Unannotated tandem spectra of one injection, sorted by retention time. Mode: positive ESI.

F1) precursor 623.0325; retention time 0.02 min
      Mass     height
---------------------
   247.933      0.034
   269.936      0.043
   287.949      0.045
   289.941      0.075
   290.926      0.050
   291.937      0.038
   309.948      0.051
   329.958      0.041
   331.956      0.110
   333.951      0.034
   351.960      0.070
   352.944      0.048
   353.955      0.050
   373.965      0.055
   393.972      0.236
   395.962      0.037
   413.977      0.164
   415.974      0.120
   455.987      0.199
   457.982      0.064
   475.992      0.226
   477.988      0.342
   478.985      0.051
   540.006      0.906
   541.010      0.133
   558.015      0.318
   559.019      0.042
   623.031      1.000

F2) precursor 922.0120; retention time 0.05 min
      Mass     height
---------------------
   186.056      0.042
   281.859      0.038
   301.150      0.097
   644.005      0.042
   644.980      0.038
   765.780      0.038
   790.009      0.039
   922.017      1.000

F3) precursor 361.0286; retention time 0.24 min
      Mass     height
---------------------
   108.992      0.051
   158.933      0.125
   158.964      1.000
   190.042      0.076
   207.077      0.059
   226.953      0.248
   302.033      0.052
   304.167      0.082
   305.157      0.154

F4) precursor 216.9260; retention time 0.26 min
      Mass     height
---------------------
   100.065      0.046
   101.014      0.038
   111.094      0.036
   117.060      0.042
   129.063      0.054
   134.067      0.178
   137.057      0.065
   144.055      0.094
   144.101      0.099
   147.039      0.037
   147.068      0.036
   152.080      0.537
   152.978      0.040
   159.077      0.054
   162.020      0.075
   162.064      1.000
   163.053      0.061
   165.053      0.070
   165.071      0.085
   167.070      0.063
   175.095      0.055
   175.125      0.085
   180.073      0.197
   181.068      0.054
   185.086      0.061
   191.121      0.080
   201.103      0.050
   204.101      0.067

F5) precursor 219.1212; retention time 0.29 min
      Mass     height
---------------------
   100.060      0.047
   116.056      0.045
   129.022      0.040
   134.067      0.278
   135.067      0.063
   136.049      0.055
   137.053      0.050
   144.052      0.237
   144.102      0.041
   145.035      0.034
   149.055      0.041
   152.048      0.083
   152.077      0.683
   154.080      0.072
   162.064      1.000
   163.065      0.198
   164.050      0.095
   165.047      0.087
   165.071      0.079
   175.076      0.035
   180.070      0.344
   181.075      0.099
   182.064      0.055
   185.078      0.085
   191.131      0.055
   201.115      0.033
   204.098      0.097
   219.118      0.082

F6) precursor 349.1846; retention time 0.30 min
      Mass     height
---------------------
   114.019      0.009
   149.101      0.013
   152.081      0.027
   160.038      0.010
   160.079      0.009
   161.083      0.009
   172.005      0.009
   178.095      0.012
   182.022      0.011
   189.049      0.008
   190.994      0.008
   191.126      0.203
   209.137      0.036
   212.988      0.021
   218.981      0.012
   220.113      0.010
   220.956      0.009
   223.027      0.009
   227.054      0.013
   233.012      0.010
   245.074      0.009
   246.030      0.008
   259.987      0.010
   263.018      0.013
   275.135      0.009
   277.159      0.038
   281.100      0.018
   349.183      1.000

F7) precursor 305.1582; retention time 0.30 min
      Mass     height
---------------------
   143.045      0.042
   153.979      0.057
   161.049      0.076
   163.000      0.046
   163.043      0.039
   172.982      0.046
   179.059      0.067
   181.009      0.042
   184.957      0.040
   190.009      0.077
   190.989      0.337
   191.993      0.149
   192.986      0.120
   200.973      0.067
   201.980      0.039
   202.973      0.065
   218.985      0.767
   219.985      0.461
   220.983      0.416
   221.986      0.084
   233.011      0.269
   234.012      0.103
   235.012      0.114
   236.018      0.045
   245.002      0.047
   261.004      0.078
   263.004      0.050
   305.158      1.000

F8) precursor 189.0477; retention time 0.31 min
      Mass     height
---------------------
    95.057      0.030
   101.020      0.134
   107.062      0.037
   119.031      0.279
   120.026      0.030
   121.028      0.046
   129.996      0.039
   136.057      0.044
   137.041      1.000
   137.990      0.038
   138.043      0.158
   139.040      0.156
   140.990      0.033
   144.137      0.149
   144.175      0.044
   145.145      0.037
   147.030      0.076
   149.016      0.053
   151.012      0.031
   160.058      0.054
   161.045      0.042
   165.035      0.307
   166.040      0.050
   167.039      0.047
   179.063      0.066
   181.066      0.048

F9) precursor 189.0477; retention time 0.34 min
      Mass     height
---------------------
   101.021      0.195
   102.025      0.070
   102.970      0.060
   103.022      0.070
   107.976      0.058
   116.056      0.055
   119.010      0.100
   119.036      0.178
   120.032      0.103
   121.025      0.067
   129.015      0.078
   131.017      0.068
   135.010      0.054
   137.041      1.000
   138.016      0.083
   138.046      0.185
   139.039      0.226
   141.090      0.067
   144.138      0.469
   145.126      0.055
   147.027      0.343
   165.035      0.140
   166.035      0.065
   167.037      0.103
   176.102      0.055
   179.065      0.061
   181.005      0.064
   184.007      0.055

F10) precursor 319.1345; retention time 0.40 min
      Mass     height
---------------------
   138.035      0.045
   139.020      0.046
   149.979      0.041
   153.072      0.046
   163.063      0.061
   171.953      0.042
   178.064      0.042
   179.053      0.044
   183.062      0.039
   186.065      0.060
   191.043      0.114
   206.974      0.040
   214.030      0.048
   219.038      0.074
   227.083      0.045
   230.989      0.069
   233.118      0.044
   234.964      0.048
   237.049      0.041
   261.100      0.049
   261.136      0.350
   276.031      0.039
   281.097      0.052
   319.137      1.000

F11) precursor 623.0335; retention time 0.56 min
      Mass     height
---------------------
   204.977      0.039
   247.935      0.040
   269.939      0.057
   287.950      0.053
   289.943      0.077
   290.928      0.049
   291.937      0.055
   309.935      0.039
   311.950      0.045
   329.960      0.042
   331.961      0.130
   349.962      0.040
   351.964      0.081
   373.965      0.047
   393.970      0.298
   395.963      0.055
   413.977      0.174
   415.970      0.152
   455.990      0.221
   457.981      0.066
   475.988      0.198
   477.988      0.372
   478.968      0.053
   540.004      1.000
   541.008      0.130
   558.013      0.295
   602.016      0.039
   623.032      0.843

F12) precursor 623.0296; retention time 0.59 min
      Mass     height
---------------------
   269.940      0.046
   287.952      0.046
   289.940      0.058
   290.928      0.047
   291.940      0.037
   309.951      0.035
   331.954      0.118
   333.947      0.044
   351.956      0.090
   352.945      0.047
   353.955      0.062
   371.968      0.033
   373.964      0.038
   391.963      0.048
   393.973      0.192
   395.975      0.042
   413.975      0.134
   415.970      0.151
   455.988      0.179
   456.996      0.033
   457.985      0.076
   475.994      0.202
   477.988      0.355
   478.977      0.049
   540.005      0.796
   541.002      0.099
   558.016      0.326
   623.031      1.000

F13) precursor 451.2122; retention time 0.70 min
      Mass     height
---------------------
   122.076      0.055
   177.049      0.069
   205.041      0.061
   211.991      0.055
   267.027      0.063
   284.078      0.054
   339.072      0.066
   393.219      0.264
   451.212      1.000

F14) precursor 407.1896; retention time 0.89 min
      Mass     height
---------------------
   139.050      0.047
   146.062      0.041
   303.105      0.042
   346.081      0.036
   349.079      0.047
   349.184      0.483
   350.183      0.053
   359.142      0.041
   390.116      0.035
   407.187      1.000

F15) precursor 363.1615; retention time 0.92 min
      Mass     height
---------------------
   175.079      0.063
   179.097      0.048
   199.998      0.058
   248.111      0.052
   250.014      0.050
   259.071      0.052
   305.134      0.275
   305.158      0.356
   306.155      0.096
   334.248      0.050
   363.164      1.000

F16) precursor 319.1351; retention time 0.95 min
      Mass     height
---------------------
   123.041      0.055
   147.082      0.055
   153.090      0.069
   159.112      0.065
   179.123      0.066
   203.059      0.077
   203.093      0.052
   234.051      0.054
   259.108      0.058
   260.131      0.062
   261.088      0.094
   261.129      0.341
   319.135      1.000

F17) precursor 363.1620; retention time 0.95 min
      Mass     height
---------------------
   132.052      0.053
   175.084      0.057
   277.091      0.062
   302.056      0.071
   305.152      0.570
   363.160      1.000

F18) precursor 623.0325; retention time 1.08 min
      Mass     height
---------------------
   269.936      0.043
   287.943      0.050
   289.943      0.085
   290.929      0.046
   291.941      0.050
   311.949      0.034
   329.956      0.050
   331.953      0.114
   333.947      0.054
   351.962      0.120
   353.955      0.065
   373.965      0.042
   391.972      0.035
   393.973      0.279
   395.971      0.042
   413.976      0.175
   415.974      0.160
   455.987      0.227
   457.988      0.068
   475.991      0.261
   477.991      0.449
   478.985      0.064
   540.005      0.987
   541.008      0.138
   558.019      0.419
   559.028      0.036
   623.031      1.000

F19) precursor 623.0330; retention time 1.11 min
      Mass     height
---------------------
   125.993      0.057
   269.939      0.047
   287.943      0.039
   289.945      0.086
   290.931      0.050
   291.940      0.057
   292.925      0.039
   331.954      0.152
   333.950      0.049
   351.961      0.093
   352.941      0.039
   353.957      0.052
   373.964      0.056
   391.977      0.043
   393.971      0.257
   395.967      0.048
   413.978      0.149
   415.973      0.171
   455.989      0.248
   457.989      0.057
   475.993      0.246
   477.992      0.464
   478.974      0.043
   540.008      1.000
   541.009      0.137
   558.018      0.356
   559.020      0.052
   623.033      0.947

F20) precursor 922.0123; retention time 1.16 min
      Mass     height
---------------------
   219.057      0.063
   278.928      0.044
   283.987      0.046
   301.076      0.179
   301.134      0.051
   303.050      0.058
   305.142      0.051
   628.251      0.045
   677.955      0.073
   789.947      0.046
   790.019      0.053
   922.014      1.000

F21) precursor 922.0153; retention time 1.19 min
      Mass     height
---------------------
   149.996      0.048
   219.078      0.073
   286.964      0.043
   301.076      0.149
   605.856      0.053
   677.926      0.082
   789.973      0.045
   790.966      0.051
   922.012      1.000

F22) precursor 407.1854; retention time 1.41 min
      Mass     height
---------------------
   144.077      0.038
   170.066      0.055
   172.068      0.047
   184.075      0.049
   186.024      0.108
   201.098      0.063
   202.012      0.045
   220.029      0.044
   220.070      0.042
   230.073      0.096
   231.142      0.039
   243.124      0.044
   349.083      0.043
   349.185      0.416
   350.166      0.053
   407.188      1.000

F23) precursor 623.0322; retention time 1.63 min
      Mass     height
---------------------
   125.991      0.036
   269.938      0.057
   287.950      0.040
   289.947      0.080
   290.926      0.044
   291.939      0.047
   329.961      0.047
   331.956      0.128
   333.951      0.053
   351.961      0.118
   353.954      0.052
   373.966      0.039
   391.976      0.048
   393.972      0.236
   395.966      0.049
   413.978      0.151
   415.976      0.126
   455.987      0.199
   457.986      0.065
   475.997      0.212
   477.989      0.450
   478.991      0.048
   540.005      1.000
   541.010      0.119
   558.015      0.324
   559.023      0.040
   623.033      0.984

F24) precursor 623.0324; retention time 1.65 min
      Mass     height
---------------------
   125.994      0.043
   269.939      0.045
   287.944      0.052
   289.944      0.079
   290.929      0.070
   291.941      0.042
   309.948      0.049
   329.963      0.049
   331.954      0.147
   333.952      0.043
   351.960      0.085
   352.945      0.046
   353.954      0.053
   371.967      0.041
   393.969      0.222
   395.970      0.052
   413.979      0.145
   415.974      0.143
   455.989      0.200
   457.986      0.060
   475.995      0.262
   477.990      0.409
   478.983      0.057
   540.006      1.000
   541.008      0.127
   558.018      0.338
   559.011      0.049
   623.032      0.927

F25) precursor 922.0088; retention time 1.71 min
      Mass     height
---------------------
   301.074      0.136
   302.071      0.035
   305.103      0.043
   314.087      0.033
   339.054      0.047
   565.970      0.035
   599.235      0.038
   723.108      0.031
   729.568      0.032
   922.009      1.000

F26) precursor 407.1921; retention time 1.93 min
      Mass     height
---------------------
   187.056      0.043
   193.052      0.044
   200.023      0.049
   232.215      0.044
   239.076      0.045
   349.182      0.408
   350.181      0.052
   365.083      0.048
   407.187      1.000

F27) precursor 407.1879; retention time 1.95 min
      Mass     height
---------------------
    95.085      0.042
   147.995      0.051
   221.029      0.052
   221.129      0.062
   349.176      0.267
   351.147      0.052
   407.188      1.000

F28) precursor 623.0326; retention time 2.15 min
      Mass     height
---------------------
   125.992      0.037
   204.974      0.035
   269.937      0.038
   287.947      0.035
   289.943      0.084
   290.928      0.034
   309.951      0.034
   311.949      0.033
   329.958      0.038
   331.954      0.110
   333.951      0.041
   349.964      0.038
   351.958      0.070
   353.955      0.057
   371.969      0.035
   393.967      0.212
   413.976      0.154
   415.975      0.112
   416.956      0.034
   455.989      0.226
   457.984      0.066
   475.993      0.206
   477.990      0.411
   478.994      0.044
   540.006      1.000
   541.006      0.136
   558.015      0.342
   623.032      0.931

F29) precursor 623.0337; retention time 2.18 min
      Mass     height
---------------------
   125.994      0.041
   168.002      0.036
   204.973      0.040
   269.935      0.052
   287.948      0.055
   289.939      0.066
   290.927      0.041
   291.939      0.037
   329.958      0.038
   331.953      0.109
   351.961      0.094
   353.959      0.052
   373.965      0.052
   393.969      0.241
   395.966      0.059
   413.975      0.149
   415.972      0.138
   416.967      0.046
   455.988      0.179
   457.985      0.073
   475.993      0.212
   477.990      0.411
   478.977      0.044
   540.006      1.000
   541.010      0.140
   558.018      0.332
   559.020      0.039
   623.035      0.972

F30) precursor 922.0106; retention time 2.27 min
      Mass     height
---------------------
   301.031      0.054
   301.075      0.190
   302.073      0.049
   492.179      0.045
   622.024      0.036
   644.028      0.043
   703.093      0.036
   789.930      0.044
   789.992      0.088
   922.009      1.000

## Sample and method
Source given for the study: animalia
MS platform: maXis
Preparation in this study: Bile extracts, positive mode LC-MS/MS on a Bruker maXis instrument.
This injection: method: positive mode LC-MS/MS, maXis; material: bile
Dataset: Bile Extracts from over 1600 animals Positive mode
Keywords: Bile Acids, Animals, Bile Salts
MassIVE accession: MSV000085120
